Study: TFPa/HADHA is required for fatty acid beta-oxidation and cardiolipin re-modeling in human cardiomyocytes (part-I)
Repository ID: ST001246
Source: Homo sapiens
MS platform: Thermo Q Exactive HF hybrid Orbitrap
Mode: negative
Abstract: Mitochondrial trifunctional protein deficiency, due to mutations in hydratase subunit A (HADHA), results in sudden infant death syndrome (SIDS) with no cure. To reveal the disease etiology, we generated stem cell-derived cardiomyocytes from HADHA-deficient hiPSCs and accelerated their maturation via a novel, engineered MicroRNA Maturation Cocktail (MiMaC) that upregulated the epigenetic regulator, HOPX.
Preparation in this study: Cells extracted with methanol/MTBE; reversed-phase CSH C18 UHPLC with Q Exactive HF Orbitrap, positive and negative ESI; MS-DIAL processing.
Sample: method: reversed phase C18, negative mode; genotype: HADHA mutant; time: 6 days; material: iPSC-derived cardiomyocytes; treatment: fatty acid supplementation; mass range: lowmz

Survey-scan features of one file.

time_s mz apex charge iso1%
3 114.935 2.5e6 - -
3 160.841 1.0e6 - -
4 116.933 1.1e6 - -
4 114.935 2.5e6 - -
5 134.894 1.7e6 - -
5 116.927 3.6e6 - -
5 158.938 1.2e6 - -
6 143.915 1.8e6 - -
11 116.927 1.7e6 - -
21 257.819 1.6e6 - -
21 255.822 1.5e6 - -
22 197.807 2.5e7 - -
22 195.810 2.1e7 - -
22 160.841 1.4e7 - -
22 199.804 1.2e7 - -
22 164.838 4.8e6 - -
22 153.868 2.9e6 - -
22 201.801 2.8e6 - -
22 166.835 2.3e6 - -
22 231.018 2.0e6 - -
22 155.865 1.8e6 - -
22 304.177 1.5e6 - -
22 193.815 1.3e6 - -
22 144.869 1.2e6 - -
22 367.244 1.2e6 1 22
22 146.866 1.2e6 - -
22 174.839 1.1e6 - -
22 268.801 1.1e6 - -
22 172.842 1.0e6 - -
22 161.841 1.0e6 - -
22 158.846 9.4e5 - -
22 360.239 3.3e7 1 20
22 162.838 1.3e7 - -
22 134.894 1.1e7 - -
22 358.224 7.9e6 1 19
22 332.208 5.4e6 1 18
22 356.208 4.9e6 1 18
22 330.192 4.4e6 - -
22 314.197 3.4e6 1 13
22 136.891 3.3e6 - -
22 164.835 3.2e6 - -
22 316.213 3.2e6 1 15
22 376.234 2.7e6 - -
22 423.235 2.4e6 - -
22 119.946 1.2e6 - -
22 302.161 1.1e6 - -
22 187.072 1.0e6 - -
22 241.823 6.3e6 - -
22 218.817 4.5e6 - -
22 243.820 4.2e6 - -
22 220.814 3.9e6 - -
22 353.049 1.8e6 - -
22 222.811 1.3e6 - -
22 135.894 1.3e6 - -
22 110.975 1.1e6 - -
22 176.874 9.9e5 - -
23 333.091 4.4e6 1 15
23 137.035 3.3e6 1 7
23 187.006 2.7e6 - -
23 192.048 2.3e6 1 14
23 342.229 1.6e6 1 19
23 365.118 1.1e6 - -
23 513.155 3.2e6 1 26
23 277.074 2.7e6 - -
23 121.028 2.3e6 - -
24 303.050 4.0e6 - -
24 113.023 1.3e6 - -
24 293.179 1.2e6 - -
24 215.032 6.5e7 1 7
24 179.055 1.9e7 1 7
24 267.074 1.6e7 1 10
24 245.043 1.2e7 1 8
24 325.184 1.1e7 1 16
24 391.289 1.0e7 1 23
24 130.086 9.9e6 1 12
24 239.077 9.5e6 1 9
24 397.116 8.2e6 1 14
24 311.169 4.7e6 - -
24 339.200 4.4e6 1 24
24 279.039 4.1e6 1 7
24 135.030 3.9e6 - -
24 161.045 2.4e6 1 9
24 547.169 2.3e6 - -
24 396.119 1.7e6 - -
24 114.055 1.6e6 - -
24 116.070 1.6e6 - -
24 214.048 1.4e6 - -
24 101.023 1.4e6 - -
24 505.248 1.3e6 - -
24 130.050 1.3e6 - -
24 356.116 1.1e6 - -
24 145.061 1.8e7 - -
24 310.151 8.2e6 - -
24 269.088 7.0e6 - -
24 325.125 6.2e6 - -
24 180.066 3.6e6 - -
24 187.097 2.7e6 1 12
24 119.034 2.5e6 - -
24 225.061 2.1e6 - -
24 209.066 1.9e6 - -
24 148.043 1.8e6 - -
24 377.273 1.5e6 1 26
24 344.135 1.4e6 - -
24 143.034 1.4e6 - -
25 305.023 2.3e7 - -
25 387.026 1.0e7 - -
25 291.007 7.4e6 - -
25 212.090 7.0e6 - -
25 198.074 3.3e6 - -
25 217.003 2.9e6 - -
25 294.094 1.6e6 - -
25 170.043 1.2e6 - -
25 227.065 1.1e6 - -
25 141.016 2.3e8 1 4
25 127.000 2.2e7 - -
25 223.020 2.2e7 - -
25 168.066 2.0e7 1 8
25 209.004 3.5e6 1 2
25 171.102 1.6e6 1 15
25 232.975 1.0e6 - -
26 242.176 3.7e6 1 12
26 156.990 7.1e6 1 5
27 164.071 3.4e6 1 7
27 214.051 1.0e6 - -
27 203.082 9.4e5 - -
27 100.932 2.0e6 - -
27 158.974 1.7e6 - -
27 229.087 1.1e6 1 20
28 112.984 1.5e6 - -
29 165.978 2.2e7 1 7
32 339.265 1.4e7 1 21
34 157.122 2.8e6 1 10
35 146.965 1.4e6 - -
35 277.181 1.4e6 1 22
35 265.148 1.7e6 1 10
36 297.153 9.5e5 1 21
36 116.927 2.5e6 - -
36 158.974 1.9e6 - -
37 410.222 2.7e7 1 23
37 785.475 3.0e6 1 51
38 374.245 2.1e8 1 22
38 434.266 1.6e8 1 26
38 420.250 5.8e7 1 25
38 437.240 1.1e7 1 24
38 749.498 7.7e6 1 48
38 116.927 3.0e6 - -
38 108.566 1.9e6 - -
38 100.932 1.3e6 - -
38 377.272 1.1e6 - -
39 171.138 1.2e6 - -
39 116.927 2.7e6 - -
40 158.975 1.6e6 - -
41 311.169 4.5e6 1 18
42 273.092 1.8e6 1 24
43 239.158 2.4e6 - -
43 299.180 1.3e6 - -
43 285.164 1.1e6 - -
43 325.184 7.7e6 1 20
43 293.179 1.5e6 - -
43 269.212 1.4e6 1 16
44 390.240 5.2e6 - -
44 354.265 2.1e6 1 18
44 339.200 1.6e6 - -
45 146.965 1.6e6 - -
49 116.927 9.4e5 - -
57 141.016 3.6e6 - -
60 339.200 1.2e6 1 22
63 100.932 9.5e5 - -
67 116.927 1.1e6 - -
70 100.932 1.1e6 - -
71 158.975 2.0e6 - -
71 528.273 1.2e6 1 32
72 464.278 1.4e7 1 23
75 146.965 1.6e6 - -
75 116.927 1.2e6 - -
79 205.159 2.6e6 1 16
80 301.217 1.1e6 1 21
80 554.347 1.7e6 1 29
85 141.016 3.6e6 - -
86 227.201 4.6e6 1 16
88 116.927 9.4e5 - -
89 301.160 1.2e6 1 26
92 100.932 1.1e6 - -
96 146.965 1.6e6 - -
96 116.927 9.7e5 - -
100 568.362 1.1e7 1 29
100 253.217 4.2e6 1 18
100 554.347 2.3e6 1 29
103 303.233 2.0e7 1 22
104 100.932 1.1e6 - -
108 329.191 6.1e6 1 25
108 241.217 2.8e6 1 16
110 279.233 1.4e7 1 19
110 100.932 1.8e6 - -
111 116.927 9.9e5 - -
115 329.249 2.3e6 1 24
115 437.291 1.5e6 1 24
120 141.016 4.0e6 - -
123 100.932 1.4e6 - -
123 582.378 1.2e6 1 28
128 305.249 2.0e6 1 22
128 146.965 1.5e6 - -
133 258.251 6.2e7 1 17
133 100.932 2.3e6 - -
133 514.492 1.2e6 1 34
133 116.927 1.2e6 - -
134 323.220 1.5e6 1 18
134 255.233 4.2e8 1 18
134 511.473 4.2e6 1 39
134 337.236 3.7e6 - -
134 301.238 3.2e6 1 23
135 305.249 1.7e7 1 22
138 405.223 9.7e5 1 36
141 100.932 1.3e6 - -
145 367.244 5.8e6 1 19
145 331.265 4.8e6 1 22
145 325.184 1.4e6 1 20
146 100.932 3.7e6 - -
146 340.286 3.4e6 1 21
146 116.927 2.9e6 - -
146 316.241 1.8e6 1 20
146 363.252 1.5e6 1 19
146 281.249 9.6e7 1 20
146 415.262 1.7e6 1 24
147 439.307 1.2e6 1 36
147 115.919 9.6e5 - -
148 339.233 7.2e6 1 25
151 100.932 1.5e6 - -
151 146.965 1.2e6 - -
153 415.307 1.7e6 1 26
156 146.965 1.8e6 - -
156 100.932 1.6e6 - -
160 307.264 1.1e6 1 24
162 100.932 1.7e6 - -
162 415.307 1.3e6 1 31
163 269.249 2.8e6 1 20
166 242.176 1.1e6 1 15
166 307.264 9.7e5 1 22
168 239.059 1.4e6 - -
168 100.932 1.8e6 - -
170 403.307 1.1e7 1 24
170 389.291 3.9e6 1 23
170 379.262 1.3e6 1 24
171 100.932 1.9e6 - -
173 473.306 1.1e6 1 33
175 100.932 3.7e6 - -
175 242.176 2.1e6 1 11
175 157.122 1.3e6 1 9
176 403.306 1.5e8 1 24
176 389.291 4.5e7 1 22
176 379.262 1.8e7 1 23
176 367.244 4.1e6 1 20
176 269.249 2.1e6 1 27
176 100.826 1.8e6 - -
176 116.927 1.3e6 - -
176 127.000 1.1e6 - -
180 333.280 5.7e6 1 26
186 116.927 2.0e6 - -
186 115.919 1.1e6 - -
186 447.270 1.1e6 1 31
186 325.184 1.1e6 1 17
187 283.264 6.9e8 1 20
187 457.317 3.2e7 1 29
187 433.272 1.6e7 1 27
187 367.244 1.2e7 1 25
187 365.267 9.5e6 1 23
187 567.536 7.5e6 1 41
187 158.974 7.3e6 - -
187 329.270 6.4e6 1 22
187 615.539 4.8e6 1 51
187 589.518 2.8e6 1 48
187 351.252 2.7e6 1 29
187 394.263 2.4e6 1 17
187 443.302 2.1e6 1 28
187 681.568 1.7e6 1 49
187 468.315 1.4e6 1 27
187 341.223 1.0e6 - -
187 159.975 1.0e6 - -
187 139.006 1.0e6 - -
187 100.932 4.9e6 - -
187 671.521 1.0e6 1 43
189 127.000 1.1e6 - -
192 309.280 5.7e6 1 22
193 417.322 7.8e6 1 25
193 403.307 2.4e6 1 26
196 146.965 1.6e6 - -
197 313.079 3.6e6 1 19
197 165.040 1.3e6 - -
197 127.000 1.0e6 - -
198 100.932 2.7e6 - -
199 946.350 1.9e6 1 47
199 919.332 1.5e6 - -
200 943.376 3.0e7 1 60
200 391.289 2.1e7 1 25
200 377.273 1.5e7 1 21
200 929.360 1.0e7 1 59
200 505.375 3.8e6 1 38
200 463.328 3.5e6 1 30
200 491.360 1.9e6 1 41
200 449.312 1.8e6 1 27
200 329.191 1.8e6 1 30
200 127.000 1.8e6 - -
200 335.296 1.6e6 1 21
200 104.820 1.2e6 - -
203 297.280 2.2e6 1 24
204 367.244 1.5e6 - -
205 100.932 2.8e6 - -
205 146.965 1.4e6 - -
208 127.000 1.0e6 - -
211 100.932 2.8e6 - -
218 158.974 4.4e6 - -
218 769.504 3.5e6 1 47
218 793.504 1.8e6 1 53
219 459.327 1.1e6 1 31
219 100.932 3.3e6 - -
219 239.059 9.4e5 - -
220 165.040 2.4e6 1 5
220 313.078 1.3e6 1 20
220 311.296 8.4e6 1 23
222 743.488 9.8e5 1 47
223 337.311 1.2e6 1 25
224 959.353 1.2e6 1 69
226 795.519 1.4e6 1 49
226 1151.707 1.6e6 1 60
227 819.520 4.0e6 1 51
227 100.932 2.7e6 - -
231 745.504 4.2e6 1 44
232 795.519 6.7e6 1 50
234 821.535 2.8e6 1 51
234 100.932 2.7e6 - -
235 771.519 2.2e7 1 47
236 100.932 2.7e6 - -
238 325.311 1.1e6 1 21
239 857.520 1.6e7 1 51
240 100.932 2.3e6 - -
242 833.520 2.0e6 1 49
242 821.535 1.2e6 1 47
242 883.536 2.2e7 1 51
243 797.535 3.9e6 1 50
244 239.059 2.3e6 - -
244 165.040 1.4e6 - -
246 859.535 3.0e6 1 49
246 100.932 2.5e6 - -
248 367.244 9.7e5 1 22
249 759.567 1.1e6 1 44
249 409.311 4.1e6 1 29
249 797.535 3.4e6 1 51
249 745.504 9.7e5 1 40
250 747.519 8.2e6 1 42
250 823.551 2.0e6 1 47
251 515.395 4.7e6 1 35
251 927.381 4.6e6 1 55
251 329.191 3.7e6 1 27
251 555.171 3.3e6 1 32
251 463.328 3.1e6 1 33
251 913.366 1.5e6 1 56
251 146.965 1.5e6 - -
251 903.337 1.0e6 1 52
251 127.000 1.1e6 - -
253 100.932 2.0e6 - -
253 445.369 1.2e6 1 40
253 134.893 1.0e6 - -
253 449.313 1.9e6 1 32
254 773.535 3.5e7 1 44
255 100.932 2.0e6 - -
257 339.327 3.1e6 1 25
259 859.535 7.4e6 1 46
259 100.932 2.2e6 - -
259 809.520 2.1e6 1 51
259 799.551 1.9e6 1 48
259 365.342 1.3e6 1 26
262 834.531 2.9e6 - -
262 100.932 1.7e6 - -
262 788.546 1.1e6 1 39
263 835.535 1.2e7 1 47
266 885.551 6.6e7 1 52
267 721.504 1.4e6 1 46
269 911.567 2.4e6 1 50
269 838.558 2.0e6 1 50
270 825.567 1.3e6 1 61
271 747.520 2.1e7 1 43
271 836.546 1.0e7 1 49
271 861.551 6.0e6 1 53
271 491.360 5.6e6 1 31
271 810.530 4.8e6 1 48
271 760.514 1.9e6 1 50
271 814.562 1.0e6 1 49
272 239.059 4.1e6 - -
272 313.079 1.9e6 1 21
272 223.028 1.3e6 - -
272 165.040 1.1e6 - -
272 864.578 1.1e6 1 50
273 840.577 1.2e6 1 56
274 786.530 4.2e6 1 42
276 100.932 1.3e6 - -
276 773.535 2.4e6 - -
277 353.343 1.2e6 1 26
277 687.542 1.0e6 1 38
278 761.582 3.2e7 1 46
278 747.567 7.3e6 1 46
